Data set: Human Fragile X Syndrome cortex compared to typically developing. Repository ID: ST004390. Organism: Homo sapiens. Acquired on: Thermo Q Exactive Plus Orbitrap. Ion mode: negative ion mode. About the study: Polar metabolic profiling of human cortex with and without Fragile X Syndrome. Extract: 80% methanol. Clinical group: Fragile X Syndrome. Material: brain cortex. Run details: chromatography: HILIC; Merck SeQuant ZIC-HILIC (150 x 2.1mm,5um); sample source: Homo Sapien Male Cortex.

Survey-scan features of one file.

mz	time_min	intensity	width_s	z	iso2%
106.040	7.23	5.0e5	7	-	-
135.033	7.23	4.6e5	20	-	-
89.023	7.26	1.6e7	7	-	-
112.050	7.26	1.8e6	19	-	-
137.033	7.28	4.6e5	14	-	-
144.029	7.31	1.8e6	30	1	-
293.049	7.33	3.9e5	13	1	3
135.029	7.38	4.6e7	23	1	1
117.018	7.38	4.2e5	14	-	-
279.053	7.38	3.3e6	13	1	2
239.003	7.38	4.1e5	26	-	-
94.979	7.40	2.2e6	13	-	-
75.007	7.40	1.1e6	10	-	-
278.057	7.40	8.8e5	13	-	-
324.083	7.45	8.4e5	16	1	4
116.071	7.45	7.6e5	7	-	-
102.055	7.45	6.3e5	9	1	-
322.083	7.45	1.8e6	16	-	-
106.040	7.47	9.3e5	6	-	-
303.058	7.47	6.0e5	16	1	2
323.079	7.48	7.1e6	16	-	-
76.969	7.52	9.3e5	12	-	-
367.105	7.52	9.0e5	13	1	3
87.007	7.52	4.6e5	25	-	-
245.043	7.53	4.5e6	14	1	2
167.020	7.55	1.7e7	19	1	-
89.023	7.55	1.1e7	9	-	-
335.050	7.55	2.8e6	14	1	2
211.001	7.55	4.3e5	13	1	-
353.090	7.60	5.2e5	19	-	-
116.070	7.62	7.1e5	7	-	-
325.095	7.62	3.4e6	14	1	3
369.121	7.62	1.2e6	12	1	-
324.099	7.64	8.2e5	14	-	-
102.055	7.64	5.7e5	7	-	-
179.055	7.67	7.0e5	26	1	-
89.023	7.69	1.0e7	7	-	-
181.071	7.72	1.1e7	19	1	1
371.137	7.76	3.3e6	17	1	3
230.067	7.76	2.9e6	20	-	-
370.140	7.76	8.7e5	17	-	-
355.105	7.79	4.0e6	13	-	-
354.109	7.79	1.1e6	13	-	-
89.023	7.81	1.2e7	7	-	-
80.915	7.81	8.4e5	6	-	-
129.018	7.81	5.2e5	6	-	-
78.958	7.81	4.1e5	6	-	-
356.109	7.82	5.3e5	13	1	3
290.088	7.83	3.0e6	15	1	2
78.918	7.83	7.1e5	7	-	-
326.065	7.83	6.3e5	13	1	37
285.046	7.83	5.1e5	16	1	-
99.007	7.83	4.5e5	11	-	-
160.024	7.86	1.1e6	16	1	-
217.048	7.88	8.1e6	19	1	34
88.039	7.88	2.3e6	6	-	-
118.050	7.88	7.9e5	7	-	-
185.012	7.88	4.7e5	21	-	-
399.131	7.89	9.1e5	19	1	-
87.007	7.91	1.4e6	9	-	-
80.915	7.91	1.3e6	6	-	-
429.142	7.91	9.2e5	15	1	-
129.018	7.91	6.8e5	6	-	-
260.998	7.91	6.0e5	11	1	98
308.099	7.91	1.8e7	13	1	2
78.918	7.93	1.2e6	9	-	-
78.958	7.93	6.7e5	7	-	-
145.013	7.93	6.4e5	17	1	-
99.007	7.93	6.0e5	6	-	-
209.066	7.93	5.4e5	20	1	-
119.034	7.93	4.9e5	19	-	-
170.045	7.93	4.7e5	14	-	-
101.023	7.93	4.5e5	29	-	-
247.040	7.95	8.5e5	17	-	-
89.023	7.98	1.7e7	6	-	-
288.120	7.98	1.3e6	20	-	-
191.019	7.98	4.3e5	27	-	-
275.054	7.98	2.7e6	14	1	33
239.077	7.98	5.0e5	14	1	-
173.008	8.00	2.0e6	27	-	-
118.050	8.00	1.4e6	11	1	-
99.007	8.00	7.1e5	4	1	-
160.841	8.00	6.5e5	27	-	-
89.023	8.02	1.6e7	6	-	-
171.006	8.02	9.7e6	23	-	-
154.061	8.02	4.7e6	14	1	1
226.996	8.02	4.6e6	21	1	35
215.032	8.02	2.7e6	16	1	36
142.998	8.02	1.5e6	9	-	-
78.958	8.02	8.7e5	7	-	-
162.838	8.02	6.3e5	26	-	-
226.012	8.02	4.3e5	21	1	37
242.080	8.05	8.2e6	16	1	-
292.072	8.05	4.6e6	17	1	32
230.013	8.05	3.3e6	16	1	1
256.096	8.05	3.0e6	22	-	-
346.056	8.05	1.4e6	26	-	-
231.098	8.05	6.0e5	24	-	-
226.048	8.05	5.2e5	21	1	-
88.039	8.07	2.8e7	10	-	-
318.096	8.07	3.0e6	21	1	2
197.021	8.07	2.3e6	24	1	-
202.072	8.07	2.0e6	13	1	-
106.040	8.07	7.2e5	6	-	-
142.998	8.12	1.6e6	6	-	-
78.958	8.12	8.2e5	7	-	-
413.111	8.12	7.5e5	14	1	-
165.040	8.14	3.6e7	18	1	-
197.807	8.14	1.0e6	30	-	-
195.810	8.14	7.5e5	30	-	-
166.038	8.14	5.6e5	11	-	-
199.804	8.14	5.0e5	30	-	-
147.029	8.14	4.4e5	37	-	-
387.165	8.15	4.3e6	12	1	3
93.033	8.17	1.2e6	9	-	-
208.985	8.17	6.9e5	26	-	-
369.085	8.17	6.0e5	18	1	4
353.090	8.17	2.8e6	14	1	-
339.074	8.17	2.3e6	9	1	3
338.078	8.17	6.0e5	9	-	-
130.061	8.19	1.0e7	17	1	1
352.094	8.19	6.9e5	14	-	-
88.039	8.21	3.2e7	7	-	-
89.023	8.21	1.8e7	6	1	-
112.050	8.24	3.0e6	16	1	-
93.033	8.24	1.1e6	4	-	-
283.114	8.26	6.1e5	10	1	-
402.165	8.26	4.0e5	13	1	-
89.023	8.28	1.8e7	7	-	-
367.105	8.28	4.4e5	12	1	-
93.033	8.31	1.3e6	6	-	-
129.018	8.33	5.3e5	21	-	-
298.113	8.33	4.9e5	10	1	-
145.061	8.36	6.5e7	14	1	-
195.050	8.36	1.8e7	16	1	1
127.050	8.36	7.3e6	16	1	-
218.067	8.36	4.1e6	21	1	1
146.064	8.36	3.9e6	14	-	-
383.100	8.36	1.4e6	10	1	3
128.034	8.38	5.8e6	14	-	-
144.066	8.38	9.4e5	9	-	-
102.055	8.38	6.3e5	14	1	-
167.043	8.38	5.6e5	31	-	-
109.040	8.38	5.2e5	13	-	-
115.002	8.38	5.1e5	6	-	-
313.113	8.38	4.2e5	10	1	-
188.056	8.40	2.2e7	14	1	1
89.023	8.40	1.5e7	13	-	-
112.050	8.40	2.5e6	6	-	-
87.007	8.40	1.1e6	4	-	-
170.045	8.40	7.1e5	14	1	-
146.058	8.40	5.2e5	14	-	-
147.065	8.40	4.8e5	14	-	-
161.045	8.43	3.2e6	20	1	-
131.045	8.43	8.2e5	16	-	-
466.124	8.43	4.6e5	14	1	-
99.044	8.43	4.2e5	17	-	-
126.002	8.45	1.5e6	13	-	-
363.074	8.45	6.7e5	7	1	3
116.070	8.45	6.1e5	7	-	-
271.004	8.45	5.9e5	16	1	13
300.040	8.47	1.1e6	11	1	3
174.016	8.47	7.3e5	9	-	-
379.069	8.48	1.2e6	11	1	4
87.007	8.50	1.8e6	6	-	-
121.028	8.50	3.9e5	67	-	-
359.043	8.50	3.6e6	10	1	4
175.024	8.52	6.9e7	16	1	1
124.006	8.52	3.2e7	18	1	-
115.002	8.52	3.4e6	18	1	-
358.047	8.52	9.8e5	10	-	-
114.018	8.52	9.2e5	6	-	-
79.956	8.52	9.0e5	18	-	-
351.057	8.52	4.6e5	6	1	-
249.022	8.52	4.4e5	14	-	-
94.979	8.54	2.4e6	41	-	-
78.958	8.54	5.6e5	4	-	-
89.023	8.57	1.4e7	10	-	-
93.033	8.57	1.3e6	17	-	-
88.039	8.62	3.9e6	7	-	-
341.109	8.62	9.3e5	18	1	4
350.073	8.62	8.1e5	12	1	4
89.023	8.66	1.2e7	6	-	-
431.091	8.66	1.5e6	23	1	12
96.968	8.66	1.0e6	11	-	-
94.979	8.69	2.2e6	14	-	-
308.072	8.69	6.5e5	24	-	-
88.039	8.71	5.4e6	6	-	-
174.032	8.71	1.1e6	11	-	-
93.033	8.73	1.2e6	11	-	-
272.089	8.73	4.2e5	21	-	-
382.101	8.74	8.6e5	28	-	-
306.077	8.76	1.5e7	24	1	-
78.958	8.78	1.3e6	14	-	-
115.002	8.80	2.8e6	10	-	-
174.014	8.80	7.4e5	6	-	-
244.059	8.80	4.7e5	25	-	-
174.022	8.80	4.4e5	6	-	-
174.032	8.83	2.3e6	10	-	-
96.968	8.83	1.4e6	10	-	-
146.039	8.83	4.1e5	13	-	-
214.048	8.85	2.0e7	20	1	1
174.063	8.85	9.6e5	8	-	-
104.034	8.85	8.4e5	24	-	-
129.038	8.85	6.4e5	27	-	-
174.023	8.85	4.7e5	8	-	-
146.045	8.88	5.9e7	25	1	1
130.050	8.88	2.5e7	25	1	-
102.055	8.88	7.7e6	27	1	-
115.002	8.88	3.0e6	7	-	-
112.039	8.88	2.2e6	17	1	-
78.958	8.88	1.5e6	6	-	-
175.037	8.88	1.2e6	28	-	-
173.966	8.88	6.3e5	11	-	-
88.039	8.90	8.2e6	7	-	-
182.058	8.90	1.0e6	25	-	-
174.040	8.92	3.3e8	27	1	1
89.023	8.92	1.2e7	14	-	-
128.034	8.92	1.1e7	25	-	-
93.033	8.92	1.2e6	7	-	-
157.122	8.92	8.7e5	169	-	-
71.012	8.92	4.0e5	10	-	-
114.018	8.95	6.8e6	27	-	-
156.029	8.95	4.1e6	25	1	-
112.050	8.95	1.5e6	14	-	-
96.968	8.95	1.2e6	6	-	-
558.065	8.95	7.2e5	24	-	-
74.023	8.95	6.2e5	21	-	-
88.039	8.97	9.1e6	6	1	-
168.027	8.97	5.1e5	28	-	-
115.002	8.99	2.7e6	4	-	-
174.049	8.99	1.9e6	17	-	-
371.071	8.99	4.1e5	20	1	3
93.033	9.02	1.3e6	6	-	-
174.025	9.02	6.5e5	6	-	-
174.052	9.02	6.2e5	23	-	-
300.049	9.02	4.7e5	23	-	-
131.081	9.02	4.7e5	16	-	-
94.979	9.06	2.0e6	10	-	-
133.013	9.06	4.7e5	6	-	-
239.115	9.09	5.1e6	18	1	-
426.023	9.09	6.5e5	24	1	-
115.002	9.11	1.5e6	6	-	-
267.072	9.11	6.2e5	18	-	-
89.023	9.13	1.3e7	9	-	-
171.006	9.13	5.6e6	19	1	-
132.029	9.16	1.6e7	21	1	1
76.969	9.16	7.9e5	10	-	-
112.050	9.21	1.4e6	7	-	-
73.028	9.21	7.3e5	9	-	-
273.038	9.23	3.2e6	18	1	2
606.075	9.23	1.0e6	23	1	-
274.105	9.23	6.6e5	20	1	-
261.038	9.23	4.0e5	20	1	-
102.055	9.28	7.2e5	16	-	-
133.013	9.30	3.2e6	19	1	1
112.050	9.30	1.4e6	9	-	-
76.969	9.30	8.6e5	6	-	-
89.023	9.33	1.1e7	7	-	-
117.018	9.35	8.1e6	19	1	1
147.029	9.35	2.8e6	17	1	1
73.028	9.35	9.0e5	10	-	-
78.958	9.38	1.8e6	9	-	-
129.018	9.38	9.4e5	20	-	-
89.023	9.40	1.1e7	7	-	-
94.979	9.40	2.3e6	30	-	-
93.033	9.40	1.3e6	42	-	-
258.038	9.43	8.3e5	16	1	-
78.958	9.45	3.8e6	4	-	-
96.968	9.45	2.9e6	6	-	-
239.016	9.47	5.0e5	13	-	-
191.019	9.50	5.0e5	26	-	-
135.029	9.52	8.7e5	22	1	-
76.969	9.52	7.5e5	4	-	-
78.958	9.55	1.1e7	6	-	-
89.023	9.55	9.7e6	20	-	-
96.968	9.57	1.2e7	7	-	-
140.011	9.57	5.9e6	19	1	1
229.012	9.57	1.4e6	16	1	2
78.958	9.62	2.0e7	7	-	-
76.969	9.62	7.0e5	6	-	-
237.988	9.62	6.8e5	16	-	-
96.968	9.64	2.4e7	6	-	-
76.969	9.69	6.9e5	6	-	-
216.928	9.71	4.1e5	40	-	-
96.968	9.74	3.4e7	9	1	1
78.958	9.74	2.4e7	7	1	1
194.946	9.74	1.4e7	24	1	2
176.935	9.74	1.3e7	26	1	2
414.846	9.74	2.6e6	13	1	3
158.924	9.74	1.4e6	27	-	-
292.924	9.74	1.2e6	22	-	-
512.823	9.74	8.6e5	14	-	-
163.024	9.76	6.2e5	23	1	-
112.050	9.79	1.4e6	13	-	-
93.033	9.79	1.0e6	6	-	-
134.016	9.79	6.5e5	9	-	-
116.070	9.79	4.6e5	10	-	-
96.968	9.81	3.1e7	9	-	-
319.037	9.81	5.3e5	17	-	-
76.969	9.83	6.7e5	7	-	-
221.060	9.84	6.1e6	17	1	1
78.958	9.86	2.1e7	9	-	-
89.023	9.86	1.1e7	9	-	-
116.070	9.86	4.7e5	9	-	-
133.013	9.91	2.5e7	19	1	-
89.023	9.93	1.0e7	7	-	-
115.002	9.93	3.1e6	19	1	1
261.029	9.93	1.9e6	22	-	-
94.979	9.93	1.9e6	32	-	-
76.969	9.93	6.8e5	4	-	-
333.059	9.93	3.7e6	20	1	2
445.053	9.93	6.4e5	17	1	3
334.880	9.96	9.3e5	23	1	-
93.033	9.98	1.1e6	6	-	-
357.000	9.98	4.4e5	24	1	8
387.010	9.98	7.7e5	10	1	4
78.958	10.00	1.0e7	9	-	-
289.033	10.00	5.6e6	13	1	2
254.913	10.00	2.4e6	11	-	-
112.050	10.00	1.2e6	7	-	-
189.003	10.00	8.9e5	17	1	-
193.035	10.03	1.2e6	14	1	-
134.016	10.03	9.3e5	7	-	-
236.902	10.03	2.2e6	11	-	-
560.141	10.03	1.3e6	11	1	5
320.067	10.03	5.4e5	11	-	-
565.048	10.05	2.4e6	13	1	5
321.063	10.05	2.2e6	11	1	3
102.055	10.05	5.7e5	10	1	-
179.055	10.07	1.8e7	17	1	-
157.122	10.07	9.3e5	87	-	-
174.946	10.10	3.2e6	14	-	-
277.033	10.10	3.2e6	10	1	3
161.045	10.10	1.8e6	17	1	-
146.045	10.10	1.2e6	17	-	-
272.000	10.10	1.1e6	13	1	4
285.019	10.10	7.7e5	9	1	-
87.007	10.10	5.1e5	23	-	-
116.070	10.10	4.0e5	10	-	-
234.913	10.10	6.5e5	13	-	-
189.051	10.12	1.1e6	16	1	-
102.055	10.12	5.8e5	7	-	-
367.105	10.13	1.5e6	9	-	-
395.064	10.13	1.0e6	13	1	-
366.109	10.13	4.2e5	10	-	-
401.060	10.14	3.3e6	20	1	-
128.034	10.14	1.4e6	30	1	-
76.969	10.14	7.4e5	4	-	-
359.120	10.14	6.4e5	11	1	3
319.044	10.14	5.4e5	13	1	-
88.039	10.14	4.9e5	16	-	-
303.083	10.17	2.3e7	22	1	-
89.023	10.17	9.5e6	9	-	-
135.029	10.17	4.2e6	21	1	-
261.007	10.17	7.8e5	22	-	-
207.014	10.17	4.7e5	20	-	-
285.073	10.19	1.5e7	22	1	1
184.985	10.19	2.3e6	27	-	-
305.088	10.20	4.5e5	22	-	-
152.985	10.22	5.4e5	19	-	-
112.050	10.24	1.3e6	11	-	-
76.969	10.24	7.3e5	13	-	-
102.055	10.24	6.0e5	7	-	-
88.039	10.24	5.4e5	19	-	-
443.017	10.24	5.2e5	24	1	-
362.051	10.26	1.3e6	19	-	-
89.023	10.31	1.0e7	7	-	-
125.023	10.31	5.3e5	19	-	-
425.081	10.34	2.2e6	22	-	-
489.077	10.34	1.1e6	19	1	5
563.114	10.34	6.6e5	20	1	5
89.023	10.43	8.6e6	12	-	-
125.023	10.43	8.3e5	7	1	-
102.055	10.43	4.9e5	6	-	-
275.089	10.46	6.2e5	25	1	2
205.035	10.50	5.0e6	33	1	-
241.012	10.51	9.4e5	16	-	-
174.040	10.55	5.7e6	4	-	-
175.024	10.55	7.0e5	6	-	-
88.039	10.55	6.1e5	25	-	-
130.050	10.55	4.9e5	6	-	-
102.055	10.55	4.8e5	16	-	-
94.979	10.60	2.0e6	9	-	-
289.068	10.60	1.9e6	17	1	2
133.013	10.60	4.7e5	12	-	-
271.057	10.61	1.4e6	17	1	2
260.078	10.61	8.6e5	16	1	-
242.067	10.61	5.5e5	15	1	-
125.023	10.65	6.4e5	19	-	-
89.023	10.67	8.2e6	7	-	-
259.022	10.67	3.2e6	67	-	-
78.958	10.67	1.4e6	6	-	-
76.969	10.67	7.7e5	36	-	-
187.024	10.72	3.9e5	25	-	-
611.145	10.80	1.5e6	19	1	10
236.023	10.82	5.9e5	16	-	-
166.974	10.84	5.0e5	23	-	-
165.040	10.84	4.5e5	23	1	-
89.023	10.87	7.9e6	7	-	-
